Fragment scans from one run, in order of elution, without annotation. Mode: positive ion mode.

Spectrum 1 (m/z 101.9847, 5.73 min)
56.9655  100%
70.0131  11%
79.0184  46%
88.0236  22%

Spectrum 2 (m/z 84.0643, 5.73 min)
56.0502  100%

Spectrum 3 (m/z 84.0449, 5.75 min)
56.0502  23%
84.0448  100%

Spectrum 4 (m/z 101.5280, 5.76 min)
56.9655  100%
59.0610  3%
70.0131  15%
79.0183  47%
88.0235  18%

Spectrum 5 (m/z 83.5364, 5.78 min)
56.0502  100%

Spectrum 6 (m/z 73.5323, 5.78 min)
50.2596  14%
56.0502  100%
57.0342  22%
71.1276  15%
71.5771  19%

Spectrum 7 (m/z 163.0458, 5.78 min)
80.9455  6%
84.9601  5%
105.0337  13%
116.9662  8%
122.0194  6%
138.0344  7%
139.9821  19%
140.0297  100%
163.0457  61%

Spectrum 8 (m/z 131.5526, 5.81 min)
69.0706  3%
78.9977  5%
80.9934  4%
86.0968  49%
97.0079  10%
99.0036  48%
104.0092  4%
120.0237  3%
122.0193  100%

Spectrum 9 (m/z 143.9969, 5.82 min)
70.0657  3%
84.9601  100%
85.0402  3%
98.0603  13%
98.0968  5%
102.9706  13%

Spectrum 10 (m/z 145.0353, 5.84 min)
60.9871  3%
62.9298  4%
78.9975  6%
84.9601  2%
97.0080  11%
104.0086  3%
120.0238  2%
121.9663  10%
122.0193  100%
140.0295  2%
145.0351  20%

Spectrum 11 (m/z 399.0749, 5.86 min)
56.9655  25%
84.9600  10%
95.0494  5%
105.0337  70%
149.0596  60%
160.9907  4%
179.0013  19%
197.0121  80%
215.0226  24%
220.0279  14%
267.0534  11%
285.0642  2%
371.0800  18%
399.0745  100%

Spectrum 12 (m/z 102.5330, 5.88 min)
56.9655  100%
70.0131  15%
71.8892  2%
79.0184  45%
88.0235  23%

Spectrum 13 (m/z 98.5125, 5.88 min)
56.9655  100%

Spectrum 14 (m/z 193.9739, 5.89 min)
58.0659  23%
107.0493  15%
135.0441  100%
170.9574  4%

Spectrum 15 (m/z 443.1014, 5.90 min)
56.9655  13%
105.0338  62%
149.0597  76%
163.0281  13%
179.0013  13%
197.0122  52%
215.0224  20%
220.0281  10%
267.0538  10%
285.0645  2%
311.0807  9%
398.2578  2%
415.1063  9%
443.1007  100%

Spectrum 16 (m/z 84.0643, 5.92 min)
56.0502  100%

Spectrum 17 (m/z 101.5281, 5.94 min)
56.9655  100%
59.0611  4%
70.0131  14%
79.0184  47%
88.0236  18%

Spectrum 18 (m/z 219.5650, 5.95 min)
53.0393  5%
56.9655  14%
95.0495  11%
105.0338  100%
106.0372  6%
119.0015  2%
163.0277  6%
179.0013  7%
197.0121  28%
215.0226  8%

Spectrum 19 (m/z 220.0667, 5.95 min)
53.0394  5%
56.9655  15%
95.0495  12%
105.0338  100%
106.0371  10%
119.0019  2%
163.0277  7%
179.0015  7%
197.0121  28%
198.0155  3%
201.0056  2%
215.0227  8%

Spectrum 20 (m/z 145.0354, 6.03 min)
60.9872  3%
62.9297  6%
78.9975  5%
84.9600  2%
97.0079  14%
104.0085  3%
120.0236  3%
121.9662  12%
122.0193  100%
140.0298  3%
145.0351  21%

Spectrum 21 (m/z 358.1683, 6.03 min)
56.9655  7%
245.1214  3%
263.1317  5%
281.1420  5%
291.1269  4%
313.1311  3%
317.1415  30%
326.1470  26%
335.1523  100%
337.6547  15%
338.1564  2%
346.6597  6%
353.1627  21%
358.1683  24%

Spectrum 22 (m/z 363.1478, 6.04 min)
56.9655  6%
281.1416  6%
317.1397  11%
335.1524  100%
353.1630  33%
358.1685  29%
363.1474  5%

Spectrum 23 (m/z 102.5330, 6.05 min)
56.9655  100%
70.0132  12%
79.0184  47%
88.0236  26%

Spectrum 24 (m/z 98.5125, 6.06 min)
56.9655  100%
57.0454  5%

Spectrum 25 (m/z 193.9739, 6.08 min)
58.0658  26%
107.0492  17%
135.0440  100%
176.0702  3%

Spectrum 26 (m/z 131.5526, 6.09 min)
60.9871  4%
69.0705  4%
78.9976  5%
80.9932  5%
86.0969  52%
97.0080  12%
99.0036  48%
104.0084  3%
120.0237  4%
122.0194  100%

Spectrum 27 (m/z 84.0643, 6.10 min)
56.0502  100%

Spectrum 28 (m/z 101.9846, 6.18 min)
56.9655  100%
70.0131  14%
79.0184  49%
88.0236  22%

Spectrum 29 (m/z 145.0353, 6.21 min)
60.9870  4%
62.9297  7%
78.9975  6%
84.9601  2%
97.0079  13%
104.0087  3%
120.0234  2%
121.9661  16%
122.0192  100%
140.0296  3%
145.0350  22%

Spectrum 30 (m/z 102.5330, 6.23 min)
56.9655  100%
61.0077  2%
70.0131  14%
70.8909  3%
79.0184  41%
88.0235  20%

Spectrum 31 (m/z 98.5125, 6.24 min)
56.9655  100%
57.0455  4%
70.0656  3%

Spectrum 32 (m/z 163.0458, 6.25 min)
84.9603  9%
105.0333  14%
116.9666  9%
119.0490  3%
122.0194  9%
138.0340  6%
139.9824  15%
140.0296  100%
163.0457  60%

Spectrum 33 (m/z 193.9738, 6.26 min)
58.0658  25%
107.0494  18%
135.0440  100%
170.9572  2%

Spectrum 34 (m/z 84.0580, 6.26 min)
56.0502  54%
62.9110  3%
84.0560  100%

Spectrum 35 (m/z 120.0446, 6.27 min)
56.0502  8%
102.0916  100%
120.0444  9%

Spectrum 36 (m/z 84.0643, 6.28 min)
56.0502  100%

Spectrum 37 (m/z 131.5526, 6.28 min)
60.9871  2%
69.0706  4%
78.9976  6%
80.9933  5%
86.0968  68%
97.0081  10%
99.0036  56%
104.0088  5%
120.0238  4%
122.0194  100%

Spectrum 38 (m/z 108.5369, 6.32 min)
67.0548  35%
81.0704  10%
86.0069  100%

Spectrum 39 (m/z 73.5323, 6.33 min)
56.0502  100%
57.0343  21%
57.9506  13%
65.3982  14%
69.9057  13%
71.4615  27%

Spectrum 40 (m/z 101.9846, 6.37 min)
56.9655  100%
70.0132  11%
79.0184  48%
88.0235  22%

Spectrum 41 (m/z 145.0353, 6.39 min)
60.9872  4%
62.9297  9%
78.9975  6%
84.9600  3%
97.0079  12%
103.9558  3%
104.0088  4%
120.0240  4%
121.9662  19%
122.0193  100%
140.0298  3%
145.0351  23%

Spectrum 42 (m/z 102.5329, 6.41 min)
56.9655  100%
70.0131  9%
79.0184  38%
88.0236  15%

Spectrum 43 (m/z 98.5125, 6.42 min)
56.9655  100%
57.0454  2%
70.0658  2%

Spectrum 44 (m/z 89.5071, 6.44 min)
50.9414  5%
61.0292  40%
72.0447  8%
72.0813  100%

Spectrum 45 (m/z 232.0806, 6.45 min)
53.0393  4%
56.9655  12%
84.9602  17%
95.0494  8%
102.9707  3%
105.0338  100%
179.0012  7%
197.0121  39%
209.0649  3%
215.0224  11%
220.0280  10%

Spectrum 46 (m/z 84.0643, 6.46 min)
56.0502  100%

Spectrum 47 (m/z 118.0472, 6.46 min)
55.0549  12%
58.0658  99%
59.0736  100%
72.0813  92%

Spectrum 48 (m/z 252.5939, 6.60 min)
53.0393  5%
56.9655  11%
84.9601  5%
95.0495  7%
105.0337  100%
163.0751  3%
179.0016  10%
197.0121  37%
200.0590  3%
209.0643  17%
215.0223  12%
217.9314  4%
220.0281  7%
232.0803  4%

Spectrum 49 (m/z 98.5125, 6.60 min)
56.9655  100%
57.0454  6%
70.0657  2%

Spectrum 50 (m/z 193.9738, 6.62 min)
58.0658  27%
70.0066  5%
107.0494  18%
135.0440  100%
152.9469  3%
176.0702  5%

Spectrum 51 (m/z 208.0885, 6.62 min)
56.9654  2%
84.9601  100%
102.9705  16%
120.9809  4%
125.9862  18%
143.9967  22%
167.0126  9%
184.9693  2%

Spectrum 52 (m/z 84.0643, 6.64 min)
56.0503  100%
67.0300  6%

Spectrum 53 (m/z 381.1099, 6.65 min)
104.0014  41%
171.0623  100%
202.0546  45%
296.3077  49%

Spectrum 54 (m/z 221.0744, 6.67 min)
56.9654  3%
90.9771  100%
91.0545  3%
105.0338  3%
156.9741  2%
174.9849  22%
198.0013  13%
221.0740  3%

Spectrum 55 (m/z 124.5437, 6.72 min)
83.0608  100%
84.0447  17%
84.0560  25%
107.0604  25%

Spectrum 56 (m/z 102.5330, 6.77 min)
52.0691  2%
56.9655  100%
61.0076  2%
70.0132  11%
79.0184  41%
88.0234  24%
100.0807  2%

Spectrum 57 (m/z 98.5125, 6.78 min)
56.9655  100%
57.0454  6%
70.0658  3%

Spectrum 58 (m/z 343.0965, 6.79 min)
56.9655  64%
105.0338  27%
131.0381  16%
149.0482  41%
163.0750  15%
197.0122  28%
235.0636  15%
253.0744  93%
271.0842  34%
276.0902  20%
279.0533  54%
297.0638  100%
302.0691  34%
320.0801  22%

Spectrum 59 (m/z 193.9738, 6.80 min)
58.0658  29%
107.0493  20%
135.0441  100%
176.0706  3%

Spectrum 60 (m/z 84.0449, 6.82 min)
56.0502  18%
84.0448  100%

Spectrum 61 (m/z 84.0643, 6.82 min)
56.0502  100%
60.0151  6%
67.0547  6%

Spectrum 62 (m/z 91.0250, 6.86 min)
50.6478  24%
65.0392  66%
70.8899  100%
73.8690  31%
87.8175  29%

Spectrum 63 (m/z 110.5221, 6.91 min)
56.9655  11%
60.0451  4%
69.0452  6%
72.9377  6%
77.9992  13%
79.0183  5%
87.0044  100%
88.0046  19%
88.0235  12%
90.9480  4%
93.0452  4%
96.0097  11%
97.0098  9%
99.0137  5%

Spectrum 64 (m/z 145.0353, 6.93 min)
62.9297  23%
78.9975  6%
84.9600  6%
97.0079  12%
103.9556  8%
104.0090  2%
121.9663  50%
122.0193  100%
140.0297  2%
145.0350  25%

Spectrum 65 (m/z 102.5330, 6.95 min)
56.9655  100%
70.0132  19%
79.0184  36%
88.0235  21%

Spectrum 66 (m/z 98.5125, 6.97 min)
56.9655  100%
57.0453  4%
70.0659  2%
71.0498  3%
81.0452  2%

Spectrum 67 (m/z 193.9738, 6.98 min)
58.0658  25%
107.0493  19%
135.0440  100%
170.9579  3%
176.0704  3%

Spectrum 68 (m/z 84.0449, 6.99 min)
56.0501  21%
84.0448  100%

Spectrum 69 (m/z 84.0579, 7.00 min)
56.0502  62%
84.0559  100%

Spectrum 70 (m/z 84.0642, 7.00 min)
52.0442  5%
56.0502  100%

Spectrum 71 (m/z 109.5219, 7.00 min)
69.0453  4%
72.9377  4%
77.9992  14%
86.0067  5%
87.0044  100%
90.9480  3%
96.0096  13%
98.0136  4%

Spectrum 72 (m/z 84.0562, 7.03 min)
56.0502  58%
84.0559  100%

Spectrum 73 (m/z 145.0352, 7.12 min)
62.9297  31%
78.9974  4%
84.9602  2%
97.0079  12%
103.9557  13%
120.0238  3%
121.9662  79%
122.0192  100%
140.0297  2%
145.0352  25%

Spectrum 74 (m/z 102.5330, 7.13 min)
56.9655  100%
70.0132  10%
79.0184  38%
88.0232  14%

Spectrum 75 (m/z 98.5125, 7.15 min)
56.9655  100%
57.0454  9%
70.0658  5%
71.0609  2%

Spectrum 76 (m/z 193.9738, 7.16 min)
58.0658  26%
107.0493  17%
135.0440  100%
176.0700  3%

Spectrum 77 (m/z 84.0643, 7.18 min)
56.0502  100%

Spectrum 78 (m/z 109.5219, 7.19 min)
69.0453  5%
70.0821  3%
72.9374  4%
77.9992  12%
86.0069  5%
87.0044  100%
90.9480  5%
96.0096  13%
98.0137  4%

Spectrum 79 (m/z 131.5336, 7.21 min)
57.0803  2%
69.0706  5%
70.0223  8%
70.0264  5%
86.0609  3%
86.0968  100%
91.0543  2%
97.0079  4%
99.0035  23%
104.0082  2%
122.0193  44%

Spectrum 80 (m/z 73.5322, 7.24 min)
54.4261  14%
56.0502  100%
66.2917  15%
68.2248  12%
69.7806  94%

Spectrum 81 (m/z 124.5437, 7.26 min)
83.0608  100%
84.0447  14%
84.0559  25%
107.0606  33%

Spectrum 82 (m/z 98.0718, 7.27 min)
56.9655  100%
57.0454  3%
70.0657  2%
98.0716  94%

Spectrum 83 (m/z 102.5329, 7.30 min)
56.9655  100%
70.0131  11%
79.0183  42%
88.0236  19%

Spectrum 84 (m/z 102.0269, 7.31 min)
56.9655  100%
70.0132  12%
79.0183  38%
88.0236  23%

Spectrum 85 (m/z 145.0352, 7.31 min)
62.9297  48%
78.9972  3%
84.9600  2%
95.9357  2%
97.0081  9%
103.9558  14%
104.0087  4%
121.9662  100%
122.0193  78%
145.0355  14%

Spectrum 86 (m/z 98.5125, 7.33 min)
56.9654  100%
57.0454  15%
70.0658  3%

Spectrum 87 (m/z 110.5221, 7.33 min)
56.9656  6%
60.0450  3%
69.0453  8%
72.9376  8%
77.9992  12%
87.0044  100%
88.0046  21%
88.0234  7%
90.9480  4%
96.0096  9%
97.0098  14%
99.0138  5%

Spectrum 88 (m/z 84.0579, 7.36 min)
56.0502  55%
71.0674  5%
71.0705  5%
84.0559  100%

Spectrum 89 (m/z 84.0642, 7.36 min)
56.0501  100%

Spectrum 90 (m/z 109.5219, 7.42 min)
67.0549  2%
69.0453  4%
72.9377  3%
77.9992  14%
86.0070  3%
87.0044  100%
90.9479  4%
96.0096  10%
98.0137  5%

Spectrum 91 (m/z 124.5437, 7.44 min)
83.0608  100%
84.0449  12%
84.0559  19%
107.0605  23%

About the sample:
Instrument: Q Exactive Plus
This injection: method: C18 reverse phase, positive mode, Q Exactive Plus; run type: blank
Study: Universtiy of Oklahoma USA soils 2019
Keywords: soil, citizen science
Repository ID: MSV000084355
